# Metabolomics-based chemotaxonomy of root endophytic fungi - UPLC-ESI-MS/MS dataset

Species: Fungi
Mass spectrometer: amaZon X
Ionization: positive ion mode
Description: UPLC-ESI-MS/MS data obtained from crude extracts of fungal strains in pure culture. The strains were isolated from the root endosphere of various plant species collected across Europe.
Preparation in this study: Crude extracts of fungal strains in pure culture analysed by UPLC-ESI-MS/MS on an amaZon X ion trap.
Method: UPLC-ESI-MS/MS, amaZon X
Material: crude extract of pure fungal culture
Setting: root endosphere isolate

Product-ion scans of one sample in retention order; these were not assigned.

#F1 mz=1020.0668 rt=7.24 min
* 375.831 36.5
* 494.040 25.8
* 525.990 28.5
* 528.906 23.3
* 559.036 29.0
* 637.100 27.7
* 675.070 26.1
* 697.594 25.0
* 697.990 83.0
* 698.216 33.7
* 758.136 33.1
* 925.116 25.0
* 930.454 23.2
* 974.147 23.1
* 982.469 47.9
* 984.407 48.7
* 1000.393 100.0
* 1001.388 54.2

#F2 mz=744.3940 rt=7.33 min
* 404.929 38.5
* 417.084 49.2
* 419.909 40.4
* 423.022 53.6
* 432.927 42.6
* 438.022 42.1
* 456.991 87.6
* 463.053 94.9
* 555.866 70.1
* 588.126 40.1
* 641.334 83.6
* 642.303 59.0
* 660.618 80.7
* 680.365 39.3
* 684.179 73.5
* 706.834 51.6
* 712.190 56.1
* 725.240 100.0

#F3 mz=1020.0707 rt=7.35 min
* 341.178 30.0
* 380.084 34.2
* 458.835 40.6
* 479.801 34.9
* 484.168 35.8
* 562.053 32.7
* 663.053 31.2
* 682.147 41.5
* 706.400 43.3
* 759.105 33.2
* 971.240 30.7
* 984.023 39.1
* 984.806 34.8
* 1000.454 54.0
* 1000.898 45.0
* 1001.471 100.0
* 1002.117 42.0
* 1003.487 36.5

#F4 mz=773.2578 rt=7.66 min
* 380.048 11.7
* 398.020 100.0
* 398.994 16.4

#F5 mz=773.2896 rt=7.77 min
* 316.866 10.2
* 330.005 8.4
* 379.997 7.4
* 398.030 100.0
* 399.032 34.4
* 428.960 7.7
* 436.971 13.3
* 474.992 7.6
* 508.077 16.7
* 540.584 8.1
* 640.022 8.5
* 671.365 9.9
* 691.430 7.8
* 700.147 8.3
* 754.353 10.7
* 755.178 20.4
* 755.618 8.2
* 756.268 22.5

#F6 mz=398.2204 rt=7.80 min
* 118.999 25.5
* 277.958 10.2
* 379.866 100.0
* 380.198 59.5

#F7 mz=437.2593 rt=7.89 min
* 239.178 16.7
* 282.803 14.7
* 283.002 4.6
* 302.872 100.0
* 303.928 20.6
* 326.865 6.3
* 351.897 22.6

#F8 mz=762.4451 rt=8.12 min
* 348.016 30.3
* 359.147 40.9
* 374.041 44.8
* 424.022 34.6
* 436.979 31.7
* 519.209 33.1
* 589.210 35.8
* 626.178 44.9
* 630.210 45.9
* 663.301 60.6
* 701.520 37.8
* 715.249 33.0
* 720.526 30.4
* 725.523 45.1
* 743.268 100.0
* 744.241 33.7
* 744.619 37.0
* 745.339 38.8

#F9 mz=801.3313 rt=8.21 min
* 412.042 100.0
* 535.996 74.9
* 584.209 26.0
* 601.335 31.5
* 607.147 56.4
* 649.897 20.2
* 651.873 24.4
* 658.209 19.0
* 679.960 27.6
* 681.493 26.0
* 711.209 39.1
* 719.340 29.3
* 754.085 38.8
* 770.352 21.9
* 782.663 48.9
* 783.502 68.4
* 784.375 45.4
* 785.334 23.1

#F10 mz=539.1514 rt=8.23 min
* 263.835 8.6
* 307.053 13.4
* 348.953 10.5
* 366.957 24.7
* 367.873 17.3
* 381.959 7.4
* 444.053 6.3
* 459.011 16.2
* 460.937 7.1
* 474.987 9.4
* 477.050 15.6
* 480.963 29.2
* 497.073 9.6
* 517.116 8.2
* 519.149 58.7
* 521.127 100.0
* 522.104 30.5
* 523.115 7.3

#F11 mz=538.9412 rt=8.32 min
* 260.991 10.4
* 380.897 18.7
* 410.036 24.0
* 423.022 6.7
* 441.022 6.6
* 442.927 11.4
* 460.115 8.6
* 460.865 8.4
* 462.053 8.3
* 475.053 11.2
* 480.053 16.5
* 503.025 13.2
* 505.241 12.0
* 506.178 11.1
* 519.089 100.0
* 519.959 11.9
* 520.183 12.9
* 521.061 33.7

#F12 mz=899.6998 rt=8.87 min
* 377.209 45.8
* 397.897 42.9
* 466.897 48.5
* 485.991 64.8
* 545.992 63.3
* 585.297 90.7
* 601.241 73.1
* 623.084 47.0
* 643.320 47.3
* 673.397 45.4
* 742.272 44.9
* 764.302 45.7
* 840.462 60.9
* 852.237 100.0
* 863.460 79.8
* 880.376 90.7
* 880.625 63.9
* 881.995 69.4

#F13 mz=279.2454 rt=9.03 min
* 107.120 12.1
* 109.106 13.0
* 121.075 39.7
* 131.008 13.6
* 135.000 28.4
* 136.977 9.2
* 144.998 12.5
* 149.026 32.5
* 158.975 12.9
* 163.022 18.1
* 169.031 12.0
* 172.957 18.0
* 176.998 37.7
* 180.956 22.9
* 190.984 25.0
* 206.974 8.8
* 207.959 100.0
* 209.020 33.8

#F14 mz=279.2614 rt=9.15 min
* 107.035 26.8
* 114.960 10.7
* 117.016 18.9
* 121.145 24.6
* 131.064 9.3
* 136.021 13.4
* 149.071 27.5
* 157.053 14.2
* 166.956 26.1
* 169.047 9.4
* 169.928 9.0
* 177.024 18.8
* 180.959 15.4
* 190.958 33.4
* 206.919 16.8
* 208.014 100.0
* 208.933 9.4
* 209.958 17.3

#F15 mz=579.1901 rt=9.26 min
* 184.990 16.7
* 218.959 6.1
* 283.049 4.1
* 300.942 100.0
* 301.114 28.0
* 302.240 8.5
* 323.897 11.7
* 334.209 13.7
* 406.086 11.2
* 432.928 57.9
* 441.878 11.9
* 456.115 6.4
* 466.149 24.6
* 484.991 24.0
* 541.366 10.3
* 543.334 13.1
* 561.303 36.4
* 562.429 16.6

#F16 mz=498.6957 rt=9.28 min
* 236.021 10.9
* 480.183 100.0
* 481.189 34.4
* 482.173 6.3

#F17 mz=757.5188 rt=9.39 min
* 270.991 50.0
* 326.835 32.5
* 436.085 32.5
* 444.053 50.0
* 479.083 38.0
* 479.866 33.7
* 498.178 86.7
* 585.107 46.2
* 586.991 33.8
* 645.177 45.5
* 670.245 39.4
* 679.311 45.8
* 721.191 85.4
* 738.462 96.5
* 739.190 100.0
* 739.617 64.7
* 740.232 35.2
* 740.442 42.9

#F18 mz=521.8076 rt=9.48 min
* 183.965 100.0
* 417.039 7.4
* 418.120 7.6
* 430.275 6.0
* 433.100 77.3
* 434.083 20.8
* 460.873 11.7
* 504.150 59.1
* 504.947 5.1
* 505.273 10.9

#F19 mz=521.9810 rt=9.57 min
* 183.978 65.6
* 184.928 9.4
* 209.053 37.9
* 259.177 18.8
* 285.989 8.9
* 296.741 34.1
* 311.051 9.9
* 359.084 20.7
* 417.101 66.9
* 431.209 12.4
* 433.104 62.0
* 434.085 9.9
* 437.864 6.3
* 491.272 16.3
* 503.080 25.9
* 504.244 100.0
* 505.365 5.2

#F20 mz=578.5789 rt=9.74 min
* 282.186 15.6
* 283.143 4.5
* 300.137 100.0
* 301.044 7.3
* 301.242 7.7
* 322.037 22.4
* 560.170 7.6
* 560.356 4.4

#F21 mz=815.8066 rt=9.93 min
* 314.974 16.2
* 358.904 8.9
* 374.950 21.7
* 390.934 13.5
* 463.017 17.7
* 479.019 13.9
* 523.959 9.4
* 551.094 30.9
* 551.246 12.6
* 552.103 9.7
* 568.195 9.7
* 697.495 11.3
* 729.317 100.0
* 730.350 31.1
* 731.354 23.5
* 743.270 12.3
* 796.196 9.1
* 799.303 11.7

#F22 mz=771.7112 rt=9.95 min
* 286.959 10.1
* 314.905 12.0
* 330.926 20.4
* 375.022 12.2
* 403.048 7.6
* 419.081 12.8
* 479.027 8.9
* 491.983 9.8
* 507.083 39.3
* 523.099 19.0
* 551.155 17.8
* 645.235 27.6
* 646.274 14.4
* 685.323 100.0
* 686.287 42.7
* 699.249 10.0
* 700.232 8.7
* 753.280 12.6

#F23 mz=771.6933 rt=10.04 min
* 294.960 41.4
* 310.147 37.5
* 330.926 44.1
* 358.994 53.4
* 418.984 38.8
* 458.068 38.9
* 507.076 82.3
* 553.930 42.7
* 569.272 41.0
* 592.272 39.6
* 645.250 95.5
* 680.022 47.1
* 685.359 97.9
* 686.390 100.0
* 718.545 35.8
* 752.350 41.4
* 753.448 68.8
* 755.488 55.4

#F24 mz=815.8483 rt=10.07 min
* 453.897 36.2
* 479.305 34.3
* 501.022 40.7
* 605.303 34.2
* 636.178 39.8
* 643.459 30.8
* 673.318 29.3
* 729.383 51.3
* 732.173 40.3
* 754.215 30.9
* 779.293 34.9
* 781.467 100.0
* 789.398 44.7
* 796.365 90.5
* 797.157 35.3
* 797.452 67.5
* 798.389 68.7
* 799.399 64.2

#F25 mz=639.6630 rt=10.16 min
* 228.896 30.2
* 236.021 30.4
* 242.894 36.0
* 282.022 84.1
* 320.991 35.9
* 382.085 42.8
* 383.178 30.0
* 384.964 41.7
* 418.928 42.1
* 513.069 100.0
* 552.962 58.4
* 553.166 58.7
* 557.022 72.8
* 558.053 32.4
* 567.147 30.5
* 621.387 28.8
* 622.892 38.1
* 623.274 54.2

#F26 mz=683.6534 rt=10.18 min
* 248.990 32.3
* 314.898 33.3
* 397.178 29.4
* 463.178 27.6
* 467.085 26.7
* 491.834 43.0
* 510.022 44.3
* 557.169 37.4
* 570.950 43.0
* 602.276 46.2
* 606.022 27.9
* 623.522 29.8
* 639.225 36.3
* 653.272 53.3
* 663.447 28.4
* 664.421 27.7
* 665.005 34.8
* 665.292 100.0

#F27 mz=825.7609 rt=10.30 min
* 467.100 100.0
* 468.178 12.7
* 542.283 19.5
* 545.151 14.6
* 552.928 13.9
* 569.188 12.8
* 738.446 13.3
* 743.656 17.8
* 763.485 18.1
* 778.242 12.1
* 780.285 31.3
* 789.449 13.3
* 806.420 23.6
* 807.054 14.7
* 807.468 30.8
* 807.790 22.7
* 808.408 12.2
* 814.429 13.7

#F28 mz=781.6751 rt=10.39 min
* 371.897 47.7
* 422.053 68.6
* 457.991 66.2
* 485.084 58.5
* 558.084 59.3
* 598.554 46.8
* 690.332 52.6
* 698.990 45.8
* 721.441 52.8
* 730.681 74.1
* 744.260 45.6
* 746.710 76.5
* 762.552 87.2
* 763.509 83.0
* 763.744 52.3
* 764.239 76.2
* 764.663 100.0
* 765.485 49.2

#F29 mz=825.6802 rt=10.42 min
* 382.178 33.0
* 395.803 65.0
* 396.156 51.7
* 413.835 37.8
* 543.897 36.9
* 566.209 32.9
* 601.305 34.7
* 707.117 33.3
* 723.584 34.5
* 744.336 37.7
* 766.024 36.0
* 782.347 34.8
* 789.428 39.1
* 790.779 34.4
* 806.355 38.1
* 807.391 100.0
* 808.568 76.9
* 809.426 33.2

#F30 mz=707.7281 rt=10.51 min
* 217.123 57.3
* 253.038 82.0
* 362.991 75.4
* 370.898 50.1
* 425.116 50.0
* 433.303 59.0
* 444.209 53.3
* 446.178 66.7
* 451.085 71.3
* 499.055 61.5
* 564.053 84.6
* 569.210 87.2
* 606.304 52.5
* 624.122 44.2
* 649.397 44.3
* 689.647 100.0
* 690.420 60.4
* 691.159 63.9

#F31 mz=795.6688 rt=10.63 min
* 376.991 18.9
* 399.897 15.2
* 482.225 15.5
* 521.210 14.9
* 613.221 100.0
* 614.234 34.0
* 615.302 17.5
* 677.171 15.9
* 719.449 18.2
* 733.275 13.9
* 748.210 18.7
* 750.585 13.8
* 758.370 14.0
* 759.255 14.0
* 764.617 13.5
* 776.400 26.6
* 777.357 38.2
* 779.276 17.2

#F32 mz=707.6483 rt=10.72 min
* 231.053 8.2
* 239.990 6.6
* 336.991 7.4
* 390.891 6.1
* 394.116 6.4
* 421.147 6.8
* 450.974 6.2
* 477.994 9.5
* 525.087 100.0
* 526.168 71.0
* 527.126 6.8
* 534.115 7.1
* 558.116 9.8
* 648.116 6.6
* 680.084 7.1
* 681.051 6.6
* 688.394 12.5
* 690.407 7.3

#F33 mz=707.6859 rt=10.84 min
* 222.116 56.3
* 277.053 35.0
* 333.052 35.2
* 373.148 39.1
* 411.036 39.2
* 424.132 38.9
* 426.978 88.7
* 442.089 33.4
* 516.147 52.7
* 519.335 35.0
* 627.181 37.0
* 632.280 40.8
* 634.246 43.0
* 688.380 50.3
* 689.301 50.2
* 690.118 97.2
* 690.413 100.0
* 690.961 37.2

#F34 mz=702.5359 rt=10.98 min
* 315.011 17.0
* 333.959 14.6
* 346.991 8.5
* 451.053 12.1
* 485.272 10.1
* 488.061 10.9
* 503.142 15.0
* 587.366 9.4
* 619.240 12.3
* 667.578 17.7
* 682.635 12.7
* 683.102 14.1
* 683.342 22.9
* 684.340 11.3
* 684.523 14.2
* 684.807 10.0
* 685.333 100.0
* 686.322 14.1

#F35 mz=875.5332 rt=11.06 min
* 447.275 19.4
* 449.081 72.9
* 597.157 22.5
* 613.178 32.8
* 696.414 27.6
* 713.351 18.6
* 729.517 17.7
* 747.309 20.8
* 769.349 21.0
* 792.251 32.2
* 793.341 100.0
* 794.207 40.3
* 794.409 28.5
* 830.398 29.4
* 838.304 26.4
* 841.502 26.3
* 856.512 46.7
* 858.457 17.8

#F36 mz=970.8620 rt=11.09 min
* 716.456 6.0
* 772.507 4.9
* 773.523 4.0
* 829.599 11.9
* 830.617 4.8
* 839.589 6.2
* 856.650 4.2
* 857.667 7.2
* 858.544 4.3
* 885.606 11.5
* 886.667 6.4
* 926.649 4.6
* 942.692 100.0
* 943.663 62.9
* 944.659 19.9
* 952.629 6.4
* 953.674 5.1

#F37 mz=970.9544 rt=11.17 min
* 527.135 7.2
* 560.247 6.0
* 671.436 5.7
* 829.512 12.2
* 830.535 7.2
* 839.591 6.8
* 856.539 6.9
* 885.610 17.1
* 886.588 6.2
* 887.559 8.2
* 888.218 10.6
* 889.281 10.2
* 934.330 5.8
* 942.679 100.0
* 943.702 81.9
* 944.552 9.4
* 952.715 18.4
* 953.553 8.7

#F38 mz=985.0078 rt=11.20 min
* 730.519 6.4
* 787.590 5.1
* 843.607 13.7
* 844.612 11.2
* 853.628 4.5
* 870.665 4.3
* 871.615 10.2
* 899.640 7.4
* 900.647 5.3
* 940.759 4.2
* 956.720 100.0
* 957.672 73.4
* 958.654 18.2
* 966.621 6.9
* 967.651 4.8

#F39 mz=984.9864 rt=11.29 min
* 730.449 4.5
* 786.579 6.8
* 787.366 5.9
* 843.519 8.4
* 844.589 8.9
* 853.588 5.5
* 870.596 9.1
* 871.522 9.1
* 886.536 4.2
* 899.572 10.6
* 900.631 6.5
* 956.703 100.0
* 957.697 67.5
* 958.677 16.2
* 966.437 4.1
* 967.622 7.1

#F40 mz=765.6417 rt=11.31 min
* 358.993 17.2
* 378.153 15.6
* 389.178 11.5
* 410.928 10.7
* 468.052 12.7
* 485.206 11.0
* 569.135 100.0
* 570.265 35.2
* 631.332 26.2
* 649.233 13.3
* 683.204 21.1
* 685.159 19.2
* 707.341 29.4
* 717.615 11.7
* 729.360 15.0
* 746.407 20.3
* 748.490 32.1
* 749.295 17.4

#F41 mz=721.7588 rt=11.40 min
* 328.212 32.5
* 390.991 26.8
* 398.803 20.8
* 422.961 23.8
* 440.000 21.9
* 454.022 36.9
* 522.053 22.2
* 525.227 84.5
* 526.016 33.1
* 536.178 23.0
* 563.117 28.5
* 639.104 24.6
* 640.331 100.0
* 641.288 69.1
* 685.380 21.8
* 702.201 62.0
* 704.334 83.1
* 705.414 31.7

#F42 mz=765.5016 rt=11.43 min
* 406.933 45.0
* 447.210 58.7
* 451.108 47.1
* 494.053 43.2
* 509.084 41.6
* 580.216 43.1
* 592.491 39.4
* 622.897 58.8
* 683.026 97.0
* 702.084 52.3
* 707.307 46.0
* 724.946 47.2
* 730.263 43.7
* 730.597 41.7
* 746.387 100.0
* 747.341 82.1
* 748.090 42.7
* 748.465 95.7

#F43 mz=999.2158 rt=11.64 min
* 744.582 5.2
* 857.634 12.7
* 858.675 9.0
* 884.627 4.3
* 885.638 8.1
* 886.648 4.9
* 913.656 7.5
* 954.685 4.3
* 970.776 100.0
* 971.724 77.1
* 972.658 22.6
* 980.694 7.9
* 981.697 4.2

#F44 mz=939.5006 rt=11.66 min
* 480.248 8.9
* 481.116 100.0
* 482.126 22.8
* 498.231 8.4
* 609.414 8.6
* 641.310 6.8
* 655.476 12.8
* 656.403 9.1
* 657.351 21.5
* 657.592 6.9
* 658.304 7.4
* 659.606 10.3
* 811.590 20.6
* 851.437 7.5
* 857.236 6.5
* 919.593 14.0
* 921.510 10.4
* 922.464 11.1

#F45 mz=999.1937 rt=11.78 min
* 744.523 4.6
* 745.546 4.2
* 800.607 6.6
* 801.553 5.9
* 857.645 15.4
* 858.647 9.4
* 884.622 6.1
* 885.582 10.5
* 886.600 4.3
* 899.572 5.0
* 913.674 11.5
* 914.727 6.1
* 970.775 100.0
* 971.656 72.0
* 972.708 21.5
* 973.734 5.6
* 980.680 5.8
* 981.707 4.4

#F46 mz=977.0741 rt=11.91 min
* 354.103 19.2
* 467.109 4.8
* 510.211 6.5
* 511.265 4.2
* 580.321 7.2
* 623.334 13.3
* 637.377 28.6
* 638.372 7.9
* 750.471 22.5
* 751.484 11.0
* 863.582 100.0
* 864.542 56.1
* 865.614 5.9
* 948.726 17.7
* 949.716 10.6
* 971.678 9.4
* 972.799 4.4

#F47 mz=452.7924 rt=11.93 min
* 172.034 6.2
* 184.056 8.2
* 255.053 5.0
* 280.897 4.7
* 310.112 21.9
* 312.218 100.0
* 313.372 12.4
* 314.178 8.1
* 314.370 5.2
* 434.898 4.5

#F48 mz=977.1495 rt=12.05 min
* 354.108 24.3
* 467.105 10.7
* 510.117 9.5
* 524.156 6.0
* 581.301 4.9
* 623.379 15.0
* 637.381 33.4
* 638.441 16.6
* 722.424 5.8
* 750.559 18.1
* 751.476 7.2
* 806.485 6.5
* 845.655 5.9
* 863.573 100.0
* 864.562 62.1
* 865.561 11.7
* 948.635 23.8
* 949.718 10.9

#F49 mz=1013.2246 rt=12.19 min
* 744.471 5.4
* 803.546 6.3
* 871.495 8.9
* 871.693 6.2
* 872.664 9.0
* 873.645 7.5
* 898.603 5.1
* 899.620 5.8
* 900.571 5.2
* 913.555 8.3
* 927.602 8.5
* 984.700 100.0
* 985.713 77.6
* 986.697 22.5
* 987.769 7.0
* 993.431 4.8
* 994.744 5.7
* 995.699 4.5

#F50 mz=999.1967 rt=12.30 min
* 724.316 4.4
* 744.540 4.4
* 768.479 4.1
* 815.543 5.2
* 853.454 4.1
* 857.499 13.4
* 858.622 7.9
* 859.657 5.0
* 884.648 4.8
* 885.586 7.9
* 899.549 4.5
* 900.558 4.5
* 913.616 13.9
* 915.483 4.2
* 970.692 100.0
* 971.714 79.0
* 972.720 13.8
* 980.709 6.0

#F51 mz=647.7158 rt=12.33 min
* 234.040 58.8
* 317.836 47.1
* 349.991 32.7
* 391.026 88.3
* 393.156 76.3
* 437.178 33.9
* 454.070 42.5
* 463.030 34.3
* 489.124 100.0
* 519.138 35.4
* 564.804 31.6
* 565.170 57.3
* 566.148 41.8
* 567.067 77.1
* 568.493 37.4
* 588.293 37.3
* 628.231 57.6
* 631.230 55.4

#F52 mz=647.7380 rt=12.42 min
* 344.147 27.8
* 453.884 33.5
* 462.144 28.3
* 477.072 70.6
* 491.240 27.8
* 492.092 50.9
* 493.094 85.9
* 517.366 28.7
* 520.209 28.5
* 523.128 100.0
* 535.160 31.7
* 564.899 63.5
* 565.157 42.7
* 567.101 79.3
* 568.270 33.3
* 568.804 25.3
* 630.519 27.5
* 631.208 24.0

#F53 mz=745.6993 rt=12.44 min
* 355.133 6.9
* 396.001 8.8
* 463.083 100.0
* 464.115 27.8
* 489.167 25.7
* 490.165 7.7
* 544.023 8.9
* 615.381 27.8
* 617.295 8.1
* 627.101 6.4
* 641.547 7.5
* 647.397 6.8
* 664.140 8.0
* 681.430 7.8
* 726.462 10.4
* 727.486 29.9
* 728.527 13.3
* 743.539 8.3

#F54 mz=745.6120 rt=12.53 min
* 354.989 14.2
* 433.085 11.8
* 463.083 100.0
* 464.116 37.9
* 465.147 12.8
* 487.304 14.1
* 489.184 44.8
* 615.310 42.8
* 616.371 30.0
* 617.277 12.3
* 662.981 12.0
* 663.983 9.0
* 665.281 9.6
* 700.674 8.7
* 726.402 16.0
* 727.362 26.1
* 728.380 19.9
* 729.417 9.0

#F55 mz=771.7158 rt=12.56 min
* 482.172 18.3
* 489.161 69.4
* 515.229 100.0
* 516.232 45.8
* 517.129 31.5
* 579.488 21.1
* 598.390 31.2
* 599.414 38.6
* 683.406 22.2
* 687.900 24.0
* 689.067 23.6
* 724.334 31.6
* 728.404 18.1
* 741.453 22.4
* 745.403 15.9
* 752.528 32.3
* 754.453 35.9
* 755.466 31.5

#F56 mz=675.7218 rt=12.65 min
* 391.960 37.3
* 397.120 47.9
* 406.991 38.5
* 419.203 36.4
* 447.242 34.7
* 469.084 46.2
* 486.084 37.8
* 504.105 33.7
* 505.140 32.4
* 547.198 41.3
* 558.178 31.2
* 595.201 52.7
* 603.216 36.7
* 613.424 25.4
* 656.365 59.6
* 657.348 100.0
* 658.484 29.6
* 659.491 78.5

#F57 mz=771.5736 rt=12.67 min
* 475.088 21.6
* 489.140 27.2
* 490.286 38.0
* 513.205 45.6
* 515.184 83.7
* 516.166 29.2
* 517.238 20.7
* 597.421 53.3
* 599.489 37.5
* 613.116 24.1
* 616.395 24.2
* 689.523 25.3
* 696.113 22.7
* 752.504 85.8
* 753.274 100.0
* 753.490 71.6
* 754.427 73.8
* 755.455 32.6

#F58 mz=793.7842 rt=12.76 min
* 381.108 44.6
* 493.928 39.3
* 506.154 33.2
* 512.033 25.2
* 513.285 100.0
* 514.084 48.5
* 514.262 25.6
* 515.227 88.7
* 541.335 28.5
* 621.340 59.0
* 707.525 25.4
* 711.338 32.6
* 718.284 37.6
* 749.493 27.8
* 770.787 28.8
* 774.399 23.3
* 776.505 48.3
* 777.331 35.0

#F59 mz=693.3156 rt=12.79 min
* 410.973 9.2
* 462.054 9.7
* 513.337 12.2
* 552.323 26.6
* 553.320 13.6
* 567.326 25.7
* 579.150 22.7
* 580.164 50.0
* 581.138 21.0
* 611.217 27.0
* 612.195 100.0
* 613.250 29.2
* 614.131 12.5
* 618.214 9.6
* 673.396 9.5
* 674.619 20.1
* 675.419 12.7
* 691.372 8.5

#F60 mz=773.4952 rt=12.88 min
* 415.119 13.6
* 433.021 21.2
* 489.164 18.2
* 491.184 14.9
* 507.128 10.9
* 515.225 35.6
* 577.453 12.6
* 599.333 18.2
* 659.390 10.9
* 681.365 100.0
* 682.408 33.3
* 683.353 11.5
* 699.416 25.1
* 700.389 13.8
* 753.540 23.8
* 754.490 24.9
* 755.507 71.1
* 756.498 19.4

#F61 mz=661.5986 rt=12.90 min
* 199.027 61.5
* 334.944 26.2
* 380.018 100.0
* 380.210 26.5
* 381.023 75.9
* 404.980 29.4
* 406.969 35.4
* 422.082 57.0
* 435.084 44.2
* 489.087 33.4
* 503.132 29.7
* 578.307 52.3
* 597.453 35.4
* 626.116 43.2
* 629.493 40.9
* 642.352 63.7
* 643.414 27.3
* 644.378 43.0

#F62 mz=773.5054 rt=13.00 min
* 489.165 83.3
* 492.178 24.2
* 515.174 89.7
* 517.327 50.0
* 557.241 24.4
* 557.711 22.8
* 599.533 38.4
* 625.210 26.2
* 646.342 25.0
* 681.433 39.5
* 682.077 25.7
* 682.417 26.0
* 683.365 26.3
* 691.546 25.2
* 727.498 42.3
* 754.384 72.3
* 755.531 100.0
* 757.531 24.8

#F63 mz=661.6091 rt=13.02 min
* 221.917 50.2
* 222.897 100.0
* 223.923 17.0
* 224.892 18.6
* 238.910 16.0
* 252.840 36.4
* 254.932 6.6
* 326.178 7.4
* 363.231 7.4
* 380.107 9.5
* 521.055 4.7
* 535.120 52.0
* 536.127 27.0
* 537.070 28.8
* 555.257 7.3
* 579.170 8.5
* 613.398 5.3
* 644.429 5.1

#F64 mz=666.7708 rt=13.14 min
* 226.909 7.4
* 228.846 4.6
* 281.257 5.7
* 283.086 100.0
* 284.089 16.4
* 309.141 81.2
* 310.048 18.1
* 311.087 11.3
* 356.709 4.3
* 409.126 5.5
* 410.098 4.4
* 539.009 6.3
* 569.241 4.8
* 583.159 21.3
* 583.899 9.6
* 593.522 4.3
* 647.200 4.2
* 650.201 5.1

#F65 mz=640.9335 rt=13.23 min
* 267.335 15.0
* 277.054 23.6
* 283.135 100.0
* 283.275 17.2
* 284.135 35.3
* 360.241 14.7
* 362.053 13.5
* 362.297 14.4
* 377.178 17.5
* 402.866 19.7
* 419.928 14.7
* 480.211 21.2
* 481.991 19.3
* 593.084 25.4
* 595.147 14.9
* 605.616 16.1
* 622.491 14.6
* 623.397 14.8

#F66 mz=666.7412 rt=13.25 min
* 228.810 54.2
* 283.106 100.0
* 309.129 62.5
* 310.060 71.4
* 311.180 40.6
* 349.241 35.6
* 370.967 60.8
* 391.022 31.5
* 453.928 33.6
* 456.900 74.5
* 524.221 37.2
* 548.991 33.7
* 583.228 46.5
* 631.305 97.2
* 647.185 34.9
* 649.233 47.4
* 650.288 33.6
* 665.147 37.4

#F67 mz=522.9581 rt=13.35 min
* 259.897 7.2
* 270.197 93.9
* 271.102 4.6
* 298.215 100.0
* 299.194 20.4
* 300.178 4.3
* 504.335 4.4

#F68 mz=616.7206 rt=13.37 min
* 183.022 24.1
* 278.303 31.6
* 282.116 22.9
* 305.021 27.4
* 309.209 100.0
* 321.053 24.8
* 331.007 21.3
* 334.334 21.0
* 336.934 23.0
* 360.084 77.2
* 450.023 19.1
* 569.334 21.9
* 597.553 38.1
* 598.304 29.3
* 598.586 18.9
* 599.296 36.3
* 600.321 38.1
* 601.147 22.3

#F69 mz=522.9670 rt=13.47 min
* 192.988 4.9
* 251.998 5.5
* 270.063 17.0
* 270.249 6.8
* 284.991 6.8
* 298.231 100.0
* 299.054 5.2
* 479.054 10.8

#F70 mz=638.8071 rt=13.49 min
* 283.189 66.8
* 284.042 19.1
* 294.084 7.3
* 300.928 8.9
* 311.126 100.0
* 312.237 29.8
* 357.048 17.0
* 374.369 9.0
* 383.022 8.1
* 396.180 6.3
* 431.116 6.9
* 453.022 6.7
* 454.053 5.9
* 477.286 10.0
* 553.026 7.7
* 555.362 10.2
* 564.838 12.1
* 609.397 7.2

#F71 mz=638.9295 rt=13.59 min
* 223.021 21.6
* 282.928 22.5
* 283.147 100.0
* 334.022 13.6
* 349.116 23.3
* 356.178 13.5
* 358.147 13.7
* 376.022 12.4
* 377.119 12.8
* 378.116 19.8
* 479.209 14.4
* 540.241 14.9
* 555.247 20.5
* 557.175 20.2
* 558.147 13.1
* 590.092 24.5
* 593.242 15.0
* 619.449 28.9

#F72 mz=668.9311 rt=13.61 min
* 201.959 28.7
* 283.185 58.2
* 311.168 100.0
* 313.050 44.9
* 317.085 37.9
* 375.053 30.3
* 387.046 35.2
* 434.820 34.0
* 445.137 34.5
* 463.178 36.8
* 470.928 48.3
* 491.029 28.2
* 500.209 30.9
* 585.253 46.1
* 587.043 44.5
* 588.241 31.2
* 609.357 30.5
* 650.625 40.0

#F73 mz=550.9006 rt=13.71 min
* 211.022 12.0
* 235.084 11.7
* 293.053 5.7
* 296.116 9.0
* 298.193 100.0
* 299.230 48.3
* 326.054 7.1
* 464.116 9.4
* 477.054 4.4
* 505.899 5.7

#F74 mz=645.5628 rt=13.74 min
* 342.991 12.7
* 425.053 13.9
* 463.009 27.0
* 463.214 19.5
* 464.178 17.7
* 472.178 20.1
* 500.211 28.6
* 519.136 30.3
* 560.116 13.9
* 563.240 100.0
* 564.205 68.9
* 565.118 22.5
* 576.303 20.9
* 602.335 20.7
* 616.303 12.5
* 619.147 20.4
* 627.245 43.2
* 643.586 10.8
